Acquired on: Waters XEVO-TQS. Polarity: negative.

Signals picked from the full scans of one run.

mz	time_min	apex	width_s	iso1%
248.634	8.90	1.9e6	14	-
176.849	8.90	1.7e6	20	-
263.682	8.90	1.7e6	14	-
326.754	8.90	1.7e6	39	-
61.893	8.90	1.6e6	35	-
239.028	8.94	5.7e6	53	-
287.118	8.94	3.8e6	33	-
226.221	8.94	2.3e6	31	-
307.160	8.94	2.0e6	41	-
312.731	8.94	2.0e6	16	-
307.032	8.94	1.9e6	29	-
271.174	8.94	1.9e6	39	-
192.858	8.94	1.7e6	20	-
201.119	8.94	1.6e6	16	-
225.133	8.97	9.2e6	55	-
225.325	8.97	8.3e6	45	-
268.997	8.97	5.5e6	67	-
225.517	8.97	4.8e6	47	-
288.591	8.97	4.5e6	39	-
238.516	8.97	3.7e6	69	-
403.077	8.97	2.9e6	8	-
280.715	8.97	2.8e6	65	-
322.720	8.97	2.6e6	35	-
100.896	8.97	2.5e6	33	-
299.156	8.97	2.4e6	84	-
403.206	8.97	2.2e6	12	-
271.238	8.97	2.1e6	35	-
323.104	8.97	2.1e6	18	-
585.230	8.97	2.0e6	14	-
236.851	8.97	2.0e6	37	-
326.946	8.97	1.9e6	20	-
323.232	8.97	1.8e6	16	-
224.620	9.01	5.1e6	31	-
285.133	9.01	3.5e6	71	-
100.768	9.01	2.9e6	57	-
285.325	9.01	2.9e6	22	-
156.932	9.01	2.2e6	18	-
296.851	9.01	2.2e6	20	-
286.542	9.01	2.0e6	86	-
226.029	9.01	1.9e6	24	-
